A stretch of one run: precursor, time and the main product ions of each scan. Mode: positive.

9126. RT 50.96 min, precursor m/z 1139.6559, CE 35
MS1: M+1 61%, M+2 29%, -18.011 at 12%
strong (>30%): 1081.5835 1121.6295
weak (<5%): 1010.7737 1053.6079 1111.6968

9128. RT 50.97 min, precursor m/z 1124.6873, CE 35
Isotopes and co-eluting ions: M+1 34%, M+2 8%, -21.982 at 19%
strong (>30%): 1065.6580 1066.6610
medium (5-30%): 994.5376 995.6628 1105.6277 1106.6348
weak (<5%): 863.5042 864.5549 898.5903 1037.6567 1038.6743 1095.6321 1096.6648

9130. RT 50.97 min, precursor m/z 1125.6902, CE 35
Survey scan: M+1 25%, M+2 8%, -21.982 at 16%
strong (>30%): 1066.7336 1067.6633
medium (5-30%): 995.6499 996.6399 1066.0260 1106.6223 1107.6906
weak (<5%): 864.4644 1038.6919 1039.7615 1096.6487 1097.6851

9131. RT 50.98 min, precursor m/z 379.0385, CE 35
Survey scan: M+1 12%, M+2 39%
strong (>30%): 310.0013 310.9950

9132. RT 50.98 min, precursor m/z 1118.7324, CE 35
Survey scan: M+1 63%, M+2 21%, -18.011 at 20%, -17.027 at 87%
strong (>30%): 962.6161 1075.7971 1091.7257
medium (5-30%): 360.2793 398.6574 516.1264 618.2003 619.5670 683.2070 784.5063 828.6479 930.4425 935.4094 988.8899 990.6006 1047.7572 1074.1975 1090.2205

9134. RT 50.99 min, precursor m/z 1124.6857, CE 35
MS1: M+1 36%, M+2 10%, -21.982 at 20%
strong (>30%): 1065.6531 1066.6583
medium (5-30%): 995.5367 1105.8579 1106.6858
weak (<5%): 994.6001 1038.7212 1062.8075 1096.7668

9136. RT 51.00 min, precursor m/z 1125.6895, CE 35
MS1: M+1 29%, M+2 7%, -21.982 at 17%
strong (>30%): 1066.6282 1067.6271
medium (5-30%): 995.6755 1106.6624 1107.7655
weak (<5%): 864.6309 996.6147 1038.6824 1039.7538 1096.6753

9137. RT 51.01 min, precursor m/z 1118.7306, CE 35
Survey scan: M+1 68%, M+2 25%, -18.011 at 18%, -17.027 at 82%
strong (>30%): 1091.6665
medium (5-30%): 313.3131 575.2560 588.2911 602.3807 634.2985 761.6353 766.4014 877.3378 916.7543 961.3280 976.4646 985.8250 1007.4771 1008.5686 1089.5894 1090.4452 1101.8596

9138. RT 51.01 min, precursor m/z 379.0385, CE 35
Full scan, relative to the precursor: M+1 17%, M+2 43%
strong (>30%): 310.9781
medium (5-30%): 309.9811

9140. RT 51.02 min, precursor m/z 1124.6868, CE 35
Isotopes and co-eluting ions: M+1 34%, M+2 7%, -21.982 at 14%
strong (>30%): 1065.6586 1066.6316
medium (5-30%): 994.6615 995.6305 1105.6641 1106.6569
weak (<5%): 1038.7235 1095.6223 1096.7380

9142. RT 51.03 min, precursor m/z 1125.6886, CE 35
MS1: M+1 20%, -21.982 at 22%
strong (>30%): 1066.7361 1067.6394
medium (5-30%): 995.6333 996.7225 1066.0499 1106.6077 1107.6793
weak (<5%): 864.5337 1038.8086 1039.7445 1096.6919 1097.7129

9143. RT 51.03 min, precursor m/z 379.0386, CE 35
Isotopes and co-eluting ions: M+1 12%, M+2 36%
strong (>30%): 310.0477 310.9724

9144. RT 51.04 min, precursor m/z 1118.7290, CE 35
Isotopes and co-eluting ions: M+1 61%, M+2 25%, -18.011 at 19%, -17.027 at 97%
strong (>30%): 588.6730 980.7278 1008.7178 1073.7729 1074.8633 1075.5814 1091.6455
medium (5-30%): 693.8925 732.6733 764.3835 881.5532 920.5811 962.5258 992.6461 1007.4954 1048.4176 1073.1024 1090.7751

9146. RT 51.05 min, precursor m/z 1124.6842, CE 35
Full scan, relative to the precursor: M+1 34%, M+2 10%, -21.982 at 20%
strong (>30%): 1065.7126 1066.6460
medium (5-30%): 994.6100 995.7076 1105.7019 1106.6567
weak (<5%): 863.5194 1037.6792 1038.6799 1095.6040 1096.6703

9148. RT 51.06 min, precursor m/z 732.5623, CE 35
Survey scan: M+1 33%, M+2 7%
strong (>30%): 570.5250 620.3589
medium (5-30%): 453.3793 454.2819 519.7989 552.5988 569.9249 622.4017 714.4622
weak (<5%): 235.1185 520.4706 575.5380 593.2446 598.3969 612.2870 653.2585 715.2738

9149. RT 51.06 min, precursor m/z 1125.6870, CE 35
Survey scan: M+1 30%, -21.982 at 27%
strong (>30%): 1066.5740 1067.6306
medium (5-30%): 995.6494 996.6357 1106.7126 1107.6733
weak (<5%): 1038.6104 1039.6589 1096.7036 1097.8325

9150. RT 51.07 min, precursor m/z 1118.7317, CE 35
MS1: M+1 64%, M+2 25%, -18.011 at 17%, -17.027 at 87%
strong (>30%): 1091.7166
medium (5-30%): 491.6619 602.4686 657.5703 736.3269 789.4503 815.5098 887.3359 904.6428 910.4510 920.7874 962.8148 1008.6827 1015.7344 1074.5450 1089.8442 1090.5601 1100.4658

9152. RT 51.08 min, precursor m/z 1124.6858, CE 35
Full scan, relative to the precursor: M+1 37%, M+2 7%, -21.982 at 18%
strong (>30%): 1065.6635 1066.6543
medium (5-30%): 994.5963 995.6223 1105.6342 1106.6589
weak (<5%): 863.5380 1037.7129 1038.6675 1095.7047 1096.7380

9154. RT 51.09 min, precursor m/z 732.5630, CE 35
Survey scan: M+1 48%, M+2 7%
strong (>30%): 570.3289 620.4446
medium (5-30%): 453.4255 454.3927 552.4016 622.2827 714.6817
weak (<5%): 520.3784 547.2241 591.5126 598.3408 611.2784 612.1834 686.6129

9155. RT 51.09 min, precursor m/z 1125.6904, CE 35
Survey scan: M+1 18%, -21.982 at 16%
strong (>30%): 1066.7896 1067.6666
medium (5-30%): 995.4794 996.6884 1065.9512 1106.6156 1107.6587
weak (<5%): 864.5098 865.4794 1038.5455 1039.6691 1096.7262 1097.6997

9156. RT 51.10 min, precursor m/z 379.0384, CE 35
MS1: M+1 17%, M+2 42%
strong (>30%): 309.9701 311.0005

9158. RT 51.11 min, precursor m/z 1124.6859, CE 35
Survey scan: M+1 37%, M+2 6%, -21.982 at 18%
strong (>30%): 1065.6799 1066.6384
medium (5-30%): 994.6069 995.6382 1105.6829 1106.6656
weak (<5%): 863.6600 1037.6351 1038.6543 1095.6560 1096.6652

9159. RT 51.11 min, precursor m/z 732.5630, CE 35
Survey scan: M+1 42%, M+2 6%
strong (>30%): 570.3673 620.4969
medium (5-30%): 552.4276 714.3882
weak (<5%): 453.2842 454.1864 593.3104 598.4091 611.0085 612.5761 619.3406 622.3626 653.0660 713.7532

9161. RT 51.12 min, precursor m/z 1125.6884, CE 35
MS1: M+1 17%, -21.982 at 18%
strong (>30%): 1066.6250 1067.6357
medium (5-30%): 995.5481 996.6371 1106.6099 1107.6829
weak (<5%): 864.2015 1038.6353 1039.7284 1096.6809 1097.6530

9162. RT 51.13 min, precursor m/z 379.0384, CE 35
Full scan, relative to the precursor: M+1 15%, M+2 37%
strong (>30%): 310.9740
medium (5-30%): 309.9768

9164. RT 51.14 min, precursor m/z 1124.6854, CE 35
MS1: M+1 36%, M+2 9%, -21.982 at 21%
strong (>30%): 1065.6335 1066.6522
medium (5-30%): 994.5513 995.6873 1105.6564 1106.6310
weak (<5%): 863.4221 864.5587 1037.6831 1038.7036 1095.6196 1096.6558

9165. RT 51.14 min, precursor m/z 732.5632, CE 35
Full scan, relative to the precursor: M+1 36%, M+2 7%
strong (>30%): 570.4338
medium (5-30%): 552.5309 612.2424 620.3945 714.2360
weak (<5%): 593.4694 598.4432 622.4006 652.8083

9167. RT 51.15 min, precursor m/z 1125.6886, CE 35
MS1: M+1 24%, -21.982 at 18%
strong (>30%): 1066.6184 1067.6272
medium (5-30%): 995.5529 996.7316 1106.6642 1107.7161
weak (<5%): 864.5610 1038.6914 1039.7015 1096.6818 1097.7438

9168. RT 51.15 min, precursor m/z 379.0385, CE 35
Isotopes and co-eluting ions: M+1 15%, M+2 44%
strong (>30%): 309.9674 310.9403

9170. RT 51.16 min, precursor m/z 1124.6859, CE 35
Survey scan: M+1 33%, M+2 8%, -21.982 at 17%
strong (>30%): 1065.6642 1066.6304
medium (5-30%): 994.5979 995.7017 1105.6714 1106.6516
weak (<5%): 864.6129 1037.6637 1038.6079 1062.7889 1067.4375 1095.6708 1096.7054

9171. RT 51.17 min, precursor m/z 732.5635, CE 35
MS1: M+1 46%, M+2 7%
strong (>30%): 570.4395
medium (5-30%): 552.5039 620.5353
weak (<5%): 534.5567 619.3772 622.3719

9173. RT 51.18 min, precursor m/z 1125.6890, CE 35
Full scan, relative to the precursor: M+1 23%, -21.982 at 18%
strong (>30%): 1066.7550 1067.6599
medium (5-30%): 995.6486 1066.0470 1106.6619 1107.7825
weak (<5%): 864.5844 996.6355 1038.6211 1039.6614 1096.6013 1097.6970

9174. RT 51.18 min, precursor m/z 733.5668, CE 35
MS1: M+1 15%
strong (>30%): 571.4357 621.4615
medium (5-30%): 453.3751 570.4094 593.2462 599.8306 612.3611 622.2760 623.2806 716.1990
weak (<5%): 451.2474 521.5551 535.2896 594.2778 601.3202 653.7057 702.0273 714.4813

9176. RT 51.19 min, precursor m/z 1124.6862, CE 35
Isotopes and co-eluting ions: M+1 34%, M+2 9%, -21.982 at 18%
strong (>30%): 1065.6398 1066.6130
medium (5-30%): 994.5929 995.6348 1105.6676 1106.6670
weak (<5%): 1037.6499 1038.6749 1095.5479 1096.6802

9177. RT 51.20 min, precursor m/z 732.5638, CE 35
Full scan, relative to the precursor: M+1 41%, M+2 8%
strong (>30%): 570.3657
medium (5-30%): 552.4211 619.3945 620.4716
weak (<5%): 612.3174 714.6754

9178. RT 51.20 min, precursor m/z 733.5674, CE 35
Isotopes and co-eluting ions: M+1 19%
strong (>30%): 571.4602 621.4242
medium (5-30%): 553.4834 570.0755 594.4899 612.3649 622.2791
weak (<5%): 451.3862 455.1332 483.5187 535.6136 546.2450 602.8447 635.3743 653.9849 704.0099 715.4729 716.3636

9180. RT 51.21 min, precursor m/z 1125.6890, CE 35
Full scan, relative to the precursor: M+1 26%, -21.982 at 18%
strong (>30%): 1066.6804 1067.6510
medium (5-30%): 995.6436 1065.9694 1106.6379 1107.6595
weak (<5%): 864.5320 996.6132 1038.7285 1039.6061 1096.5939 1097.6523

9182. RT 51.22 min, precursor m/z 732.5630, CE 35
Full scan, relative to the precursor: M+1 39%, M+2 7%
strong (>30%): 570.4459
medium (5-30%): 552.3364 620.5193
weak (<5%): 714.3367

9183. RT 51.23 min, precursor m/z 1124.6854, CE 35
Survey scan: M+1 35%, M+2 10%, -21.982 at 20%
strong (>30%): 1065.6744 1066.6382
medium (5-30%): 994.5974 995.6927 1096.6759 1105.6488 1106.6700
weak (<5%): 863.3772 864.5486 1037.7437 1038.6582 1095.6255

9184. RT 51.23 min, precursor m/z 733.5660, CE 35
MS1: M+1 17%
strong (>30%): 571.3619 621.3792
medium (5-30%): 453.3861 553.6182 570.3105 612.3253 622.4758 705.8162 715.6146
weak (<5%): 473.2377 508.3788 521.4194 599.2921 623.3354 639.8089 653.9410 686.0660 716.5129

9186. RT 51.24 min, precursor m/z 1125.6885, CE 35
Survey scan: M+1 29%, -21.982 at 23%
strong (>30%): 1066.5955 1067.6182
medium (5-30%): 995.5249 1106.6456 1107.6724
weak (<5%): 996.6110 1038.5735 1039.6257 1096.6122 1097.6377

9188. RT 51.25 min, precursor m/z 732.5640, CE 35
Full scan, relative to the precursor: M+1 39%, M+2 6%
strong (>30%): 570.3422
medium (5-30%): 552.4924 620.5303
weak (<5%): 619.3771 714.3061

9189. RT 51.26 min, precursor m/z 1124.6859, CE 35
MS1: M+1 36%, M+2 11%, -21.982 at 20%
strong (>30%): 1065.6970 1066.6379
medium (5-30%): 994.5413 995.7092 1105.6885 1106.6831
weak (<5%): 863.4658 1037.6738 1038.6237 1095.6820 1096.6404

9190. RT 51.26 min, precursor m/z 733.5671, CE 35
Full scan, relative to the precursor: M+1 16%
strong (>30%): 570.9775 571.6965 621.3848
medium (5-30%): 553.4172 593.5090 612.2053 622.3489 653.2075 715.6588
weak (<5%): 354.3022 452.2302 453.1231 521.8102 562.2559 592.8292 594.4741 599.5474 635.8132

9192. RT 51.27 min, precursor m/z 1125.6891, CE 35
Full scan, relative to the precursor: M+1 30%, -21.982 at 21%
strong (>30%): 1066.5956 1067.5808
medium (5-30%): 995.6295 1106.6104 1107.6224
weak (<5%): 864.5989 996.5757 1038.7028 1039.6819 1096.5879 1097.7006

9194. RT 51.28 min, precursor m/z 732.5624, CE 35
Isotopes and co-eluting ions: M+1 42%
strong (>30%): 570.4062
medium (5-30%): 552.4882 620.5187
weak (<5%): 619.5112 714.3360

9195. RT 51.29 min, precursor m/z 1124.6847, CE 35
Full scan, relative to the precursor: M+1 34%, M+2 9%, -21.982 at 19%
strong (>30%): 1065.6455 1066.6552
medium (5-30%): 995.6260 1105.6896 1106.6801
weak (<5%): 994.5884 1037.6578 1038.6699 1067.7024 1096.6990

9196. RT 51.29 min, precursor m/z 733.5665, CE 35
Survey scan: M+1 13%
strong (>30%): 571.4845 621.4453
medium (5-30%): 553.4346 570.3543 594.4579 599.5240 612.1839 654.2468
weak (<5%): 384.9963 453.2981 593.3690 597.4359 613.1869 623.6733 653.3804 687.3348 697.2031 715.3694

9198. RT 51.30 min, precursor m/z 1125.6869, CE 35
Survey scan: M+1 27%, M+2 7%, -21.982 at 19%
strong (>30%): 1066.7223 1067.6442
medium (5-30%): 995.6223 996.7349 1066.0630 1106.6538 1107.7056
weak (<5%): 864.5024 1038.5939 1039.6440 1096.6852 1097.8013

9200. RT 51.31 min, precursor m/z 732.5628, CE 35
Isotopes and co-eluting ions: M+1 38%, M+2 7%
strong (>30%): 570.3555
medium (5-30%): 552.6063 620.5950
weak (<5%): 619.5303

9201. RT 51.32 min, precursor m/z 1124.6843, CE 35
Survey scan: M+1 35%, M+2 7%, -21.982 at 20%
strong (>30%): 1065.6670 1066.6539
medium (5-30%): 994.6182 995.6281 1105.6287 1106.6384
weak (<5%): 863.4926 1037.7314 1038.7214 1095.5792 1096.7288

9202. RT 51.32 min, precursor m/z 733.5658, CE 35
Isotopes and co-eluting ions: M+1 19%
strong (>30%): 571.3901 621.4289
medium (5-30%): 453.2616 553.5947 570.6170 593.3856 599.4006 612.2924 622.3231 623.3034 653.4420 715.3616
weak (<5%): 408.4478 541.2702 674.6389 675.5666 680.6901 716.1326

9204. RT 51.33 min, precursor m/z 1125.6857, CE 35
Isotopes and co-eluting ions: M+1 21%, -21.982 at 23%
strong (>30%): 1066.6760 1067.5936
medium (5-30%): 995.6678 996.6742 1066.0549 1106.6421 1107.6794
weak (<5%): 1038.8286 1039.6954 1063.8495 1096.6332 1097.7069

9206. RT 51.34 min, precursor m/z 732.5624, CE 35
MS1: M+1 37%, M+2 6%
strong (>30%): 570.4398
medium (5-30%): 552.6578
weak (<5%): 552.0518 620.5165 714.7569

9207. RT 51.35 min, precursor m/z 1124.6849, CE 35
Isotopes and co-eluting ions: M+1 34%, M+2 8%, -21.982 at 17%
strong (>30%): 1065.6436 1066.6262
medium (5-30%): 995.6746 1105.6592 1106.6720
weak (<5%): 864.4563 898.6443 994.6410 1037.6642 1038.6603 1095.5507 1096.7205

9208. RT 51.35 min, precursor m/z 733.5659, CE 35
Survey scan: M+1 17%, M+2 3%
strong (>30%): 571.4464 621.5160
medium (5-30%): 553.3713 570.3571 593.3157 599.3860 612.3659 622.3392 716.5667
weak (<5%): 222.8041 453.2474 483.1957 529.4384 611.2417 634.6245 673.5706 675.6739 715.1697

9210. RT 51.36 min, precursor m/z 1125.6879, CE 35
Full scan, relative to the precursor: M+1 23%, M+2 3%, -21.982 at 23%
strong (>30%): 1066.6594 1067.6360
medium (5-30%): 995.6675 996.6140 1106.6759 1107.7064
weak (<5%): 864.5059 899.5969 1038.8623 1039.7412 1096.7064 1097.7931

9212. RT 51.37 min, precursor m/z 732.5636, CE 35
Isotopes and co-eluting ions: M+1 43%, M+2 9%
strong (>30%): 570.3276
medium (5-30%): 552.5305 620.4317
weak (<5%): 619.4912

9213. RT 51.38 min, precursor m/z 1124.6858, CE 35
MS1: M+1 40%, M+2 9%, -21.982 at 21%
strong (>30%): 1065.6951 1066.6741
medium (5-30%): 995.6311 1105.6843 1106.6729
weak (<5%): 994.6074 1038.6140 1095.5957 1096.6420

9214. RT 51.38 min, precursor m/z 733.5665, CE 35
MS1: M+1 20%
strong (>30%): 571.4012 621.4162
medium (5-30%): 453.4990 570.4868 591.5125 599.5485 612.3743 622.6232 689.8484 711.1068 715.4730
weak (<5%): 452.2913 455.3311 521.4314 525.2819 572.0189 593.4907 654.5196

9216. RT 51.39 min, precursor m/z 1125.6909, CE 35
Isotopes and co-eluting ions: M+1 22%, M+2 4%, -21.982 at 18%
strong (>30%): 1066.6232 1067.6350
medium (5-30%): 995.6675 1106.6626 1107.6898
weak (<5%): 996.6487 1038.6906 1039.7322 1096.6130 1097.7587

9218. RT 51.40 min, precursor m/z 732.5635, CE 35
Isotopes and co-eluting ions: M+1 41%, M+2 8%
strong (>30%): 570.3911
medium (5-30%): 552.4642 620.5057
weak (<5%): 619.4421 714.3898

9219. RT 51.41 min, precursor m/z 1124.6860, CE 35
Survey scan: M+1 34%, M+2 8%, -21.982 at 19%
strong (>30%): 1065.6459 1066.6365
medium (5-30%): 994.5524 995.6284 1105.6409 1106.6515
weak (<5%): 863.4589 898.7172 1037.6722 1038.7671 1095.6100 1096.6881

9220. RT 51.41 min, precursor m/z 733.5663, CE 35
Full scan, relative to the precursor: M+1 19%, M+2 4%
strong (>30%): 571.3170 621.4178
medium (5-30%): 452.9756 521.4266 553.5888 570.3447 599.4588 612.2343 619.3376 623.3831 715.2906
weak (<5%): 468.5739 572.0457 593.3846 594.4446 622.4796 653.0580 716.5341

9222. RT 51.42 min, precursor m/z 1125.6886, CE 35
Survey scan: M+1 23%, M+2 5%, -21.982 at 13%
strong (>30%): 1066.6259 1067.6154
medium (5-30%): 995.6357 1106.6880 1107.6672
weak (<5%): 864.4894 996.7201 1038.6892 1039.7037 1096.6299 1097.7046

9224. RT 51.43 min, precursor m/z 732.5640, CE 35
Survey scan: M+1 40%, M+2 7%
strong (>30%): 570.3526
medium (5-30%): 552.4798 619.4142 620.4723

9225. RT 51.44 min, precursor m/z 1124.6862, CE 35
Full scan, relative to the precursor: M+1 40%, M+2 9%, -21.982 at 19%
strong (>30%): 1065.6467 1066.6438
medium (5-30%): 994.6014 995.6826 1105.6558 1106.6741
weak (<5%): 898.4836 1037.6943 1038.6738 1095.6646 1096.7189

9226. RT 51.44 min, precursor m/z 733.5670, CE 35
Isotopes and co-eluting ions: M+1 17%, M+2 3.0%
strong (>30%): 570.6320 571.4855 621.4263
medium (5-30%): 553.5552 599.5049 612.3255 622.4594 673.6038
weak (<5%): 463.7974 483.7587 535.3254 552.5237 626.6328 648.0611 656.0708 669.3847 715.0008 715.9438

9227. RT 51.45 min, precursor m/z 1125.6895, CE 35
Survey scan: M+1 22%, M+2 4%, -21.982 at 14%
strong (>30%): 1066.6322 1067.6420
medium (5-30%): 995.6677 1106.7069 1107.6931
weak (<5%): 864.5533 996.6835 1038.6174 1039.5979 1096.6587 1097.7457

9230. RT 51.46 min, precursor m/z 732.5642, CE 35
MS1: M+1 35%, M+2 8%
strong (>30%): 570.4089
medium (5-30%): 552.5045 619.4716 620.5408
weak (<5%): 534.5121 714.8353

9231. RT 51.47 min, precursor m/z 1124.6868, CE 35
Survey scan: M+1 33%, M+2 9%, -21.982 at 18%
strong (>30%): 1065.6116 1066.6179
medium (5-30%): 995.5698 1105.6324 1106.6497
weak (<5%): 863.5017 994.5635 1038.6394 1096.6338

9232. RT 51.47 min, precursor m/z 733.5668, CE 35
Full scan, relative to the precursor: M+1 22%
strong (>30%): 570.7139 571.4501 621.4556
medium (5-30%): 453.4029 553.6112 593.3094 599.4451 612.2781 622.4878
weak (<5%): 298.0148 476.2181 521.3499 645.2639 653.4140 668.8586 679.3220 689.3219 715.5252

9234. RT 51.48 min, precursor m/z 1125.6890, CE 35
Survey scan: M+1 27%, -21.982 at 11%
strong (>30%): 1066.6152 1067.6479
medium (5-30%): 995.6331 1106.6715 1107.7362
weak (<5%): 864.5243 996.6655 1038.6150 1039.6396 1096.5942 1097.6628

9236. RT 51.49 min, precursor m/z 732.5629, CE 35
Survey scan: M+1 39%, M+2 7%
strong (>30%): 570.3569
medium (5-30%): 552.5638 620.4909
weak (<5%): 714.4432

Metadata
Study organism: Brassica oleracea var. capitata
Acquired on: LTQ-FT (Thermo Fisher Scientific)
This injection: organism: Brassica oleracea var. capitata; cultivar: Kinkei201gou; tissue: leaf
Data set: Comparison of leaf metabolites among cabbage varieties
